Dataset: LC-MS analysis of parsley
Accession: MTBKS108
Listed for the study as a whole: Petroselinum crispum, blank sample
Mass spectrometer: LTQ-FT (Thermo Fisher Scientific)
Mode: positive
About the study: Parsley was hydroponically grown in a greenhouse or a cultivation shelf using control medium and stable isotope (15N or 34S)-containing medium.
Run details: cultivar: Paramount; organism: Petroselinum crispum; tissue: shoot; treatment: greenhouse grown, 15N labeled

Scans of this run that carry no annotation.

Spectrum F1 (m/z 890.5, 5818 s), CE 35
[531.5,"100"|675.7,"55"|871.7,"40"|846.5,"37"|675.0,"37"|838.7,"34"|513.6,"33"|437.2,"30"|707.8,"26"|693.4,"26"|805.7,"21"|872.3,"16"|365.2,"15"|644.9,"13"]

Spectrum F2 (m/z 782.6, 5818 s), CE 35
[719.4,"100"|735.6,"100"|765.2,"82"|690.4,"52"|575.4,"52"|656.6,"49"|733.3,"48"|620.0,"47"|492.5,"46"|563.5,"46"|553.4,"45"|608.7,"44"|584.4,"39"|397.4,"38"]

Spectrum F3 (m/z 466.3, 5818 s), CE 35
[448.4,"100"|298.2,"63"|447.3,"53"|435.0,"46"|377.3,"43"|271.1,"42"|396.6,"34"|296.1,"33"|389.4,"32"|449.5,"31"|390.3,"26"|439.3,"25"|269.3,"24"|446.1,"23"]

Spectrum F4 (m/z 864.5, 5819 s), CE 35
[846.9,"100"|640.4,"16"|553.6,"14"|820.5,"13"|683.2,"12"|655.4,"12"|344.9,"11"|673.3,"11"|744.5,"10"|278.3,"9"|476.5,"8"|584.7,"7"|637.3,"7"|642.2,"6"]

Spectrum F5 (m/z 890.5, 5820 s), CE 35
[873.5,"100"|659.3,"91"|715.6,"79"|516.3,"70"|856.7,"70"|757.9,"69"|327.1,"67"|830.2,"66"|531.2,"66"|802.2,"63"|513.2,"61"|425.8,"56"|613.1,"55"|441.6,"54"]

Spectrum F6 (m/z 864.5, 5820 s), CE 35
[848.1,"100"|587.3,"62"|545.6,"44"|703.2,"35"|563.5,"34"|731.1,"27"|791.5,"23"|579.5,"22"|649.7,"22"|663.6,"21"|369.3,"19"|375.8,"19"|672.8,"19"|415.6,"17"]

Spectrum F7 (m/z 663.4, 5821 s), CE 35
[521.5,"100"|645.5,"55"|607.3,"28"|627.4,"23"|515.6,"17"|603.5,"15"|501.5,"13"|519.3,"12"|663.7,"11"|617.5,"9"|532.8,"9"|575.4,"8"|605.2,"8"|557.7,"8"]

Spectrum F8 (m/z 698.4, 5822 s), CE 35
[501.4,"100"|645.3,"31"|483.5,"15"|519.5,"13"|663.1,"11"|627.3,"6"|680.4,"5"]

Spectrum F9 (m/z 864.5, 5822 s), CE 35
[847.2,"100"|846.5,"51"|358.2,"33"|451.9,"26"|462.2,"25"|682.9,"24"|611.4,"24"|635.5,"20"|864.6,"20"|799.3,"20"|514.9,"18"|471.3,"18"|690.4,"17"|351.4,"16"]

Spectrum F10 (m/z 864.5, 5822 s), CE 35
[848.3,"100"|605.4,"38"|791.6,"28"|683.4,"28"|563.3,"27"|703.2,"25"|644.3,"24"|553.2,"24"|417.4,"22"|600.6,"22"|467.6,"20"|265.1,"19"|603.2,"19"|313.3,"19"]

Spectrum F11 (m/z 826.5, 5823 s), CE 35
[629.2,"100"|278.8,"35"|586.8,"19"|323.0,"19"|410.9,"13"|628.5,"12"|276.9,"11"|366.9,"11"|308.8,"11"|790.5,"10"|808.7,"9"|748.4,"7"|533.2,"7"|235.3,"7"]

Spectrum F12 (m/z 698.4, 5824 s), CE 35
[501.4,"100"|645.4,"37"|519.4,"10"|663.4,"9"|483.4,"8"|409.3,"5"|335.3,"4"]

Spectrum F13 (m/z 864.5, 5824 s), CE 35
[848.1,"100"|395.2,"41"|847.4,"40"|791.6,"34"|779.1,"32"|763.4,"32"|820.2,"31"|547.2,"28"|675.1,"27"|625.5,"27"|805.8,"26"|603.1,"25"|419.5,"24"|417.5,"24"]

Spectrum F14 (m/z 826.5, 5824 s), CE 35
[629.2,"100"|323.0,"23"|628.5,"22"|366.8,"17"|535.3,"14"|279.0,"13"|411.1,"12"|533.3,"9"|587.2,"8"|551.1,"7"|790.3,"6"|757.6,"6"|784.1,"6"|455.4,"6"]

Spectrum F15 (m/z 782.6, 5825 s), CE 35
[435.2,"100"|453.4,"95"|296.2,"93"|580.8,"92"|670.5,"91"|764.2,"83"|658.7,"76"|729.7,"72"|394.3,"62"|433.4,"62"|404.3,"62"|719.5,"59"|736.6,"59"|738.9,"57"]

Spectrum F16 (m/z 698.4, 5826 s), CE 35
[501.4,"100"|645.4,"35"|483.4,"9"|519.6,"6"|663.2,"6"|409.5,"5"]

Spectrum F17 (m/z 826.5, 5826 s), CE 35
[629.2,"100"|279.0,"16"|323.0,"15"|586.9,"11"|367.1,"8"|533.2,"8"|628.3,"6"|535.5,"6"|309.1,"6"]

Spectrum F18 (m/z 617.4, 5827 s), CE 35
[599.4,"100"|581.4,"15"|221.1,"14"|559.4,"12"|541.4,"11"|600.3,"11"|557.3,"11"|489.5,"10"|525.5,"9"|453.4,"8"|225.3,"7"|329.4,"7"|507.6,"7"|401.6,"6"]

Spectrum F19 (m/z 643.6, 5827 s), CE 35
[625.3,"100"|583.2,"44"|626.3,"31"|584.3,"14"|335.5,"13"|395.6,"10"|597.1,"10"|295.0,"9"|614.5,"9"|453.3,"9"|629.5,"9"|267.2,"8"|565.1,"7"|628.1,"6"]

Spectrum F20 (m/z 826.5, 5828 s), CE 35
[535.2,"100"|630.1,"59"|533.3,"52"|279.0,"25"|367.2,"25"|323.1,"16"|586.8,"15"|767.6,"10"|809.6,"10"|628.9,"8"|411.0,"8"|412.1,"7"|792.0,"7"|670.4,"6"]

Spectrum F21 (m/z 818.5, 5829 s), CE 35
[656.2,"100"|801.6,"72"|565.6,"71"|787.5,"69"|383.4,"64"|539.3,"49"|573.5,"47"|484.2,"46"|732.4,"44"|655.6,"43"|576.2,"40"|449.2,"37"|698.0,"37"|718.6,"36"]

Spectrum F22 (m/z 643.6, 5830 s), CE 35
[625.4,"100"|583.4,"27"|628.3,"18"|584.1,"15"|614.3,"12"|569.2,"11"|626.2,"10"|511.0,"8"|599.4,"7"|565.1,"7"|423.3,"6"|265.4,"6"|393.4,"5"|373.2,"5"]

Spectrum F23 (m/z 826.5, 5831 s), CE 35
[535.3,"100"|630.1,"85"|629.1,"71"|533.3,"66"|323.8,"14"|757.6,"13"|264.9,"13"|536.3,"12"|665.6,"12"|809.1,"11"|735.5,"11"|278.7,"10"|235.1,"10"|236.2,"10"]

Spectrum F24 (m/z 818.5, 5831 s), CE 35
[802.1,"100"|758.0,"73"|717.5,"66"|800.0,"62"|723.5,"58"|720.5,"55"|686.4,"54"|783.3,"53"|613.4,"50"|364.1,"50"|489.3,"49"|758.9,"42"|391.2,"42"|461.0,"41"]

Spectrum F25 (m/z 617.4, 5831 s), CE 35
[599.5,"100"|581.4,"38"|431.3,"27"|598.9,"22"|543.4,"22"|223.2,"15"|221.1,"14"|197.0,"12"|550.2,"12"|575.5,"11"|313.1,"11"|193.1,"11"|559.1,"10"|529.5,"10"]

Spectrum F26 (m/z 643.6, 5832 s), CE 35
[625.3,"100"|583.4,"62"|626.4,"58"|584.3,"25"|628.2,"14"|615.3,"13"|565.3,"12"|383.3,"9"|567.4,"9"|607.5,"7"|437.4,"7"|541.3,"7"|557.4,"7"|531.4,"6"]

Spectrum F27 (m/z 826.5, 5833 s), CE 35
[630.2,"100"|533.3,"98"|535.5,"69"|629.0,"34"|809.7,"17"|723.2,"14"|278.9,"14"|235.0,"14"|320.8,"11"|367.0,"10"|587.3,"9"|588.3,"9"|309.1,"8"|791.7,"6"]

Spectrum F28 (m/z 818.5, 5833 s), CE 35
[783.0,"100"|800.1,"83"|640.2,"73"|656.5,"72"|760.6,"71"|655.2,"60"|758.6,"52"|483.1,"50"|520.2,"49"|428.4,"47"|729.2,"41"|730.6,"40"|537.8,"39"|635.4,"36"]

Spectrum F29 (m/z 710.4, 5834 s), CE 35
[598.7,"100"|692.3,"71"|597.6,"58"|495.1,"30"|499.4,"25"|447.3,"25"|693.2,"24"|531.4,"23"|646.5,"21"|520.3,"21"|674.5,"20"|612.3,"20"|514.7,"19"|513.5,"19"]

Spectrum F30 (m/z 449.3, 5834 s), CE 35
[431.3,"100"|391.4,"72"|337.3,"46"|295.6,"23"|361.3,"20"|252.0,"17"|335.3,"17"|403.6,"17"|321.3,"16"|307.2,"16"|387.5,"16"|277.6,"15"|249.2,"14"|260.9,"14"]

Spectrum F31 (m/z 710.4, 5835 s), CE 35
[598.6,"100"|597.6,"97"|692.7,"60"|404.3,"59"|513.4,"53"|650.5,"43"|408.3,"32"|651.5,"31"|580.4,"30"|552.1,"30"|610.7,"29"|664.5,"26"|693.8,"26"|691.9,"25"]

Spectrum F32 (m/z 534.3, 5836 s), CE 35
[296.3,"100"|515.6,"87"|516.4,"81"|284.5,"81"|476.6,"63"|474.4,"45"|297.5,"44"|503.3,"38"|421.2,"37"|517.3,"36"|182.7,"30"|499.0,"29"|288.4,"25"|534.6,"23"]

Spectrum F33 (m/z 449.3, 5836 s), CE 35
[431.2,"100"|389.3,"66"|391.3,"54"|405.4,"51"|361.4,"51"|205.2,"30"|413.4,"21"|335.3,"20"|403.2,"20"|321.4,"18"|291.2,"18"|357.3,"16"|301.3,"15"|199.0,"14"]

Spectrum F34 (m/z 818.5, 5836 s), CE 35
[801.4,"100"|759.3,"81"|448.3,"70"|775.2,"70"|421.4,"64"|773.2,"49"|611.4,"47"|394.9,"47"|802.1,"45"|415.0,"45"|453.7,"40"|363.3,"35"|491.3,"34"|549.6,"34"]

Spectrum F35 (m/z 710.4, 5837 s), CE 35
[598.5,"100"|692.4,"39"|597.4,"36"|513.5,"25"|610.3,"24"|495.0,"19"|693.4,"19"|338.8,"18"|251.3,"16"|675.2,"15"|657.4,"14"|538.5,"14"|509.5,"14"|562.7,"13"]

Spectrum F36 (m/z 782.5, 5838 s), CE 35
[585.1,"100"|279.0,"21"|235.0,"14"|323.0,"12"|367.2,"10"|309.2,"9"|746.6,"9"|411.1,"9"|764.6,"9"|265.1,"8"|542.9,"8"]

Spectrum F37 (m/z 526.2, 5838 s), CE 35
[508.4,"100"|509.4,"42"|337.0,"22"|478.6,"22"|326.7,"21"|507.5,"19"|438.8,"19"|466.4,"18"|470.8,"15"|495.3,"14"|294.3,"14"|444.5,"14"|463.4,"12"|480.7,"11"]

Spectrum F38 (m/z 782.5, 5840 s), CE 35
[585.2,"100"|543.1,"18"|235.1,"16"|278.9,"16"|322.9,"14"|366.9,"9"|309.2,"8"|764.3,"7"|411.0,"7"|746.8,"6"|221.1,"6"|292.8,"5"]

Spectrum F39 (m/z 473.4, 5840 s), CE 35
[455.3,"100"|437.3,"35"|419.3,"19"|427.2,"12"|341.3,"12"|413.2,"11"|329.0,"11"|283.3,"9"|241.3,"9"|220.1,"8"|297.2,"8"|269.2,"8"|441.5,"8"|267.2,"7"]

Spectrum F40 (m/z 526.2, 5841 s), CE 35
[509.5,"100"|508.4,"59"|466.2,"51"|507.3,"51"|477.0,"49"|437.2,"46"|421.2,"34"|390.5,"29"|343.4,"29"|502.6,"24"|480.2,"24"|389.5,"24"|379.0,"23"|384.2,"22"]

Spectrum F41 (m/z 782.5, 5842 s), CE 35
[585.2,"100"|235.0,"22"|584.6,"21"|323.0,"20"|278.9,"17"|543.0,"14"|309.1,"14"|367.0,"12"|410.7,"7"|746.3,"6"]

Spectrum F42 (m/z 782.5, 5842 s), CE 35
[585.2,"100"|586.1,"99"|765.4,"24"|543.3,"19"|278.9,"16"|235.0,"15"|324.0,"15"|322.7,"12"|747.8,"11"|368.2,"11"|544.0,"8"|366.6,"8"|280.0,"8"|542.1,"7"]

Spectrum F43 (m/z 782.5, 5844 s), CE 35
[586.2,"100"|585.2,"62"|322.9,"18"|235.1,"16"|280.1,"15"|279.1,"15"|411.3,"14"|366.9,"13"|747.3,"12"|324.0,"10"|266.2,"8"|544.1,"8"|412.1,"8"|236.1,"7"]

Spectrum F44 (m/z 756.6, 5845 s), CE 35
[738.4,"100"|721.0,"59"|502.7,"55"|698.7,"54"|696.2,"49"|496.3,"47"|340.3,"43"|741.5,"42"|739.5,"41"|418.9,"40"|489.2,"39"|671.7,"38"|233.3,"35"|404.4,"31"]

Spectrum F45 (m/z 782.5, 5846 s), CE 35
[586.2,"100"|585.1,"78"|278.9,"27"|544.1,"21"|322.9,"20"|235.0,"18"|324.0,"14"|280.0,"12"|410.8,"10"|746.9,"10"|366.9,"10"|309.6,"9"|765.6,"8"|747.8,"8"]

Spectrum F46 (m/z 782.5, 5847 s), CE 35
[587.1,"100"|585.1,"54"|586.0,"52"|279.0,"21"|235.1,"15"|369.0,"15"|322.8,"14"|324.1,"13"|281.0,"12"|545.0,"12"|748.2,"11"|766.7,"10"|749.0,"10"|311.2,"9"]

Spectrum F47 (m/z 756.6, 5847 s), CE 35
[559.6,"100"|558.4,"64"|738.4,"61"|680.4,"50"|578.4,"37"|641.9,"33"|589.2,"33"|720.3,"32"|421.4,"31"|426.2,"30"|541.8,"30"|586.6,"30"|594.4,"28"|367.2,"28"]

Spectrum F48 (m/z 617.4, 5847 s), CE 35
[600.5,"100"|582.5,"62"|394.3,"18"|544.4,"18"|297.3,"15"|273.2,"14"|392.2,"13"|565.1,"13"|461.4,"13"|387.1,"12"|268.5,"11"|396.6,"11"|237.0,"10"|271.4,"10"]

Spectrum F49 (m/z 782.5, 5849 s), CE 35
[585.2,"100"|587.1,"91"|586.1,"39"|322.8,"21"|278.9,"20"|543.0,"16"|367.0,"15"|748.4,"15"|311.2,"13"|324.3,"12"|368.0,"12"|234.5,"11"|235.1,"11"|280.8,"9"]

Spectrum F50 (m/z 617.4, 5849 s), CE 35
[600.4,"100"|560.4,"44"|582.4,"43"|393.2,"38"|601.1,"33"|561.3,"28"|585.2,"22"|576.3,"21"|543.9,"20"|271.2,"18"|329.3,"17"|364.4,"16"|392.4,"16"|204.9,"16"]

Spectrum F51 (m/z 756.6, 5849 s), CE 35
[738.6,"100"|626.5,"75"|309.4,"73"|394.0,"71"|496.6,"70"|271.2,"69"|710.7,"66"|395.3,"65"|478.5,"64"|322.1,"62"|453.3,"59"|293.3,"57"|525.4,"56"|298.2,"55"]

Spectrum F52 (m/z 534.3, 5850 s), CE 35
[516.4,"100"|476.4,"45"|296.3,"44"|477.4,"27"|413.0,"23"|223.9,"23"|241.2,"23"|498.4,"22"|284.5,"19"|474.3,"17"|424.4,"17"|336.0,"15"|327.1,"15"|282.5,"14"]

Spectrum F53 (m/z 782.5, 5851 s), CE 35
[585.2,"100"|587.2,"94"|586.1,"62"|543.0,"31"|235.0,"27"|279.1,"24"|367.2,"24"|322.9,"21"|280.9,"18"|766.3,"15"|411.1,"15"|748.8,"13"|279.9,"13"|457.1,"10"]

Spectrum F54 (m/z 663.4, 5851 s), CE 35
[521.3,"100"|241.1,"8"]

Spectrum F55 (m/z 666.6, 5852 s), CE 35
[524.4,"100"|450.6,"92"|648.6,"89"|337.3,"67"|649.3,"62"|311.4,"49"|467.3,"46"|429.0,"43"|411.3,"39"|666.5,"32"|630.3,"30"|293.2,"28"|440.8,"28"|434.3,"27"]

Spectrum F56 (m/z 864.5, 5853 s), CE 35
[847.1,"100"|683.2,"39"|743.1,"12"|829.0,"10"|807.5,"8"|790.6,"8"|811.6,"7"|637.0,"7"|442.0,"7"|266.7,"6"|804.7,"6"|679.3,"6"|845.9,"6"|550.5,"5"]

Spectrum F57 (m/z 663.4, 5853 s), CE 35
[521.4,"100"|241.2,"11"|645.3,"4"|607.3,"4"]

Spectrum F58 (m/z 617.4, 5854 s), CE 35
[600.6,"100"|393.3,"95"|394.2,"87"|582.6,"70"|392.3,"37"|542.1,"37"|301.2,"35"|558.6,"30"|599.6,"29"|375.3,"28"|285.0,"26"|308.8,"25"|374.3,"24"|349.3,"21"]

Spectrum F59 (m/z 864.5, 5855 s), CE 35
[847.3,"100"|683.2,"40"|846.3,"22"|611.3,"16"|743.2,"13"|818.6,"10"|664.9,"9"|739.5,"9"|699.4,"8"|595.5,"7"|759.5,"7"|535.2,"7"|632.6,"6"|815.6,"6"]

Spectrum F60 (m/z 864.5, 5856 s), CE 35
[847.9,"100"|684.3,"24"|744.3,"18"|683.7,"15"|645.2,"14"|791.4,"12"|735.4,"8"|517.3,"8"|691.5,"8"|407.1,"8"|520.5,"8"|835.4,"8"|502.4,"7"|697.5,"7"]

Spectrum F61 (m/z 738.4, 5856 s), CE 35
[541.2,"100"|279.0,"12"|235.0,"11"|498.9,"9"|309.2,"9"|322.8,"9"|595.5,"8"|367.2,"8"|263.1,"6"|702.4,"5"]

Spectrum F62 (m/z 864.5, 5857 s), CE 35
[847.3,"100"|846.6,"39"|683.1,"35"|743.2,"27"|665.0,"11"|353.4,"9"|611.3,"9"|624.6,"8"|828.9,"6"|505.2,"5"|681.5,"4"|329.1,"4"|819.0,"4"]

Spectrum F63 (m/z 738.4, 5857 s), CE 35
[541.1,"100"|235.0,"17"|279.0,"14"|702.6,"11"|309.1,"10"|367.1,"10"|323.1,"8"|499.3,"6"|595.5,"6"|596.6,"5"|719.7,"5"|498.6,"5"|265.1,"4"|411.1,"4"]

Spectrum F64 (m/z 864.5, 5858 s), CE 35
[848.1,"100"|744.2,"33"|683.9,"28"|847.2,"27"|830.0,"20"|520.3,"10"|513.6,"10"|805.5,"10"|639.4,"9"|375.5,"8"|592.5,"7"|707.7,"7"|663.5,"7"|527.4,"7"]

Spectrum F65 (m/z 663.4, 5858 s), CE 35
[521.4,"100"|241.1,"11"]

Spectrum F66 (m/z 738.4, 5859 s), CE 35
[541.2,"100"|279.0,"25"|235.0,"25"|540.6,"24"|499.2,"17"|367.0,"15"|323.0,"10"|702.9,"10"|265.0,"8"|221.2,"6"|309.2,"5"|595.5,"4"]

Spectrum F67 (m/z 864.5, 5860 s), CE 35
[847.7,"100"|848.5,"55"|684.0,"39"|683.3,"15"|478.0,"14"|521.4,"14"|666.0,"14"|519.6,"12"|520.3,"10"|744.1,"10"|743.1,"9"|791.3,"9"|502.1,"8"|701.2,"8"]

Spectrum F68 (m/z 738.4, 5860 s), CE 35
[541.1,"100"|542.1,"57"|235.0,"24"|278.8,"23"|322.9,"13"|367.0,"11"|499.2,"9"|308.9,"8"|702.8,"8"|703.7,"6"|264.9,"6"|236.1,"6"|280.0,"5"|721.5,"5"]

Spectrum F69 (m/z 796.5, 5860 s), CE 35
[760.1,"100"|752.7,"92"|743.5,"75"|581.1,"70"|704.0,"60"|736.5,"47"|414.3,"45"|714.7,"42"|599.8,"42"|737.6,"40"|688.1,"39"|662.1,"39"|652.5,"35"|658.3,"34"]

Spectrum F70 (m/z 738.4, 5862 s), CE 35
[541.1,"100"|542.2,"48"|234.9,"23"|278.9,"22"|702.8,"12"|499.1,"12"|367.1,"11"|322.9,"11"|309.0,"8"|500.2,"5"|265.2,"5"|368.1,"5"|279.9,"5"]

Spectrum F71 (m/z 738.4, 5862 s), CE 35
[541.0,"100"|542.1,"93"|543.2,"78"|235.0,"35"|279.1,"28"|500.1,"22"|323.1,"20"|704.8,"16"|607.9,"16"|703.7,"15"|281.0,"14"|369.0,"12"|501.1,"12"|280.1,"12"]

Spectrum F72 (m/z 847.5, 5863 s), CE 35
[519.4,"100"|505.3,"95"|685.3,"84"|535.5,"83"|714.9,"82"|560.0,"79"|615.7,"77"|683.0,"73"|677.2,"66"|697.4,"64"|529.6,"57"|743.0,"54"|739.9,"52"|828.8,"51"]

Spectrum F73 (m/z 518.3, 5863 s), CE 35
[296.4,"100"|268.4,"74"|500.2,"54"|271.2,"46"|518.7,"40"|297.3,"20"|349.1,"19"|501.3,"17"|444.4,"11"|252.9,"11"|475.4,"11"|433.3,"11"|418.9,"10"|294.5,"10"]

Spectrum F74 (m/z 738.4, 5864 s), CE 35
[541.1,"100"|542.1,"24"|234.9,"20"|278.9,"18"|498.9,"11"|323.0,"11"|367.0,"9"|309.1,"6"|703.1,"5"|265.0,"5"]

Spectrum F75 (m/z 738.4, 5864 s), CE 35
[542.1,"100"|543.1,"93"|541.0,"87"|235.0,"40"|279.1,"20"|323.1,"15"|704.8,"14"|367.0,"13"|266.8,"12"|703.8,"12"|499.2,"12"|500.3,"11"|280.0,"10"|236.0,"10"]

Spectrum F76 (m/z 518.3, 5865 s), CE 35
[268.4,"100"|296.3,"94"|271.1,"46"|500.5,"36"|488.8,"23"|503.3,"23"|459.4,"22"|297.1,"19"|266.3,"18"|294.5,"17"|485.8,"16"|148.3,"16"|483.1,"15"|518.3,"13"]

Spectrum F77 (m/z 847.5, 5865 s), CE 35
[685.2,"100"|573.4,"78"|829.4,"65"|683.2,"65"|810.6,"56"|847.9,"52"|803.7,"45"|802.9,"43"|811.6,"42"|465.5,"39"|477.2,"39"|504.9,"39"|787.6,"38"|483.1,"35"]

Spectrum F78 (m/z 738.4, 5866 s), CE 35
[542.1,"100"|541.2,"97"|543.2,"78"|235.0,"33"|278.9,"33"|323.0,"24"|704.5,"21"|367.0,"17"|499.0,"16"|280.0,"16"|236.0,"13"|500.1,"12"|281.0,"10"|540.6,"10"]

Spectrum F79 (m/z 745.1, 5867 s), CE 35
[704.1,"100"|721.5,"17"|703.4,"15"|745.5,"10"|515.4,"5"]

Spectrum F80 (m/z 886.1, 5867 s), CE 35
[704.0,"100"|800.2,"47"|842.2,"47"|506.1,"32"|486.1,"23"|832.2,"15"|572.0,"14"|426.1,"12"|342.1,"11"|618.0,"10"|754.1,"9"|384.0,"8"|705.1,"8"|450.0,"7"]

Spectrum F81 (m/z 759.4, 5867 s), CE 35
[481.2,"100"|741.3,"76"|519.4,"52"|700.8,"50"|740.3,"46"|723.5,"32"|625.4,"29"|744.7,"27"|543.5,"27"|742.2,"25"|701.7,"24"|705.4,"23"|523.3,"22"|713.3,"21"]

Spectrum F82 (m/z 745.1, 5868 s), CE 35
[703.9,"100"|745.3,"15"|721.6,"8"|515.4,"6"|547.4,"6"|673.9,"5"]

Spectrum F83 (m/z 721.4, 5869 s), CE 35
[703.3,"100"|553.5,"34"|675.1,"34"|647.6,"28"|521.2,"27"|601.6,"26"|621.6,"23"|310.2,"22"|505.5,"21"|321.4,"20"|633.7,"19"|633.0,"19"|627.3,"19"|373.5,"19"]

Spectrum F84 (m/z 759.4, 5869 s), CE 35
[481.3,"100"|740.6,"56"|519.5,"51"|741.4,"32"|659.2,"32"|654.8,"27"|441.2,"26"|691.4,"24"|706.1,"21"|425.2,"21"|254.0,"20"|399.1,"20"|271.5,"19"|417.0,"19"]

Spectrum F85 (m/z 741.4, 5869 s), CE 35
[542.1,"100"|543.1,"82"|541.2,"68"|544.2,"56"|234.9,"27"|705.6,"22"|323.0,"20"|279.1,"18"|500.0,"17"|704.6,"17"|281.1,"15"|236.2,"11"|311.0,"11"|723.4,"10"]

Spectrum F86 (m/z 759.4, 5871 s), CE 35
[481.3,"100"|741.1,"49"|726.5,"36"|713.5,"33"|701.3,"29"|740.3,"29"|332.7,"26"|463.2,"26"|613.3,"23"|519.3,"22"|521.3,"21"|652.4,"21"|670.3,"17"|373.2,"17"]

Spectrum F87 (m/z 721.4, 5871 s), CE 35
[702.6,"100"|339.2,"51"|675.6,"47"|373.3,"45"|685.7,"44"|703.6,"41"|661.4,"40"|607.5,"37"|435.2,"36"|553.5,"35"|405.3,"29"|633.6,"29"|551.2,"28"|413.5,"26"]

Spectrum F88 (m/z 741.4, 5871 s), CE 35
[542.2,"100"|543.2,"93"|544.0,"66"|541.1,"36"|278.9,"33"|706.0,"28"|235.1,"28"|236.1,"18"|322.9,"16"|368.0,"16"|280.2,"15"|237.0,"13"|723.0,"12"|281.2,"11"]

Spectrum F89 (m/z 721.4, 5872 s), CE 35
[661.7,"100"|704.4,"88"|703.5,"81"|662.8,"52"|465.5,"50"|699.7,"42"|627.1,"40"|506.6,"40"|649.7,"39"|459.1,"38"|694.5,"38"|687.6,"38"|629.6,"37"|705.4,"34"]

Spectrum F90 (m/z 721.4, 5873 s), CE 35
[703.5,"100"|661.6,"77"|605.2,"47"|509.6,"45"|704.6,"44"|702.7,"37"|507.2,"35"|591.6,"32"|515.4,"32"|599.1,"30"|570.3,"28"|617.3,"28"|660.5,"28"|495.2,"27"]

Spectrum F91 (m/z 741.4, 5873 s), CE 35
[542.0,"100"|543.1,"71"|544.1,"51"|541.0,"43"|235.0,"25"|705.9,"21"|368.1,"21"|704.7,"19"|237.1,"17"|278.8,"16"|281.1,"13"|325.1,"11"|500.0,"11"|324.0,"10"]
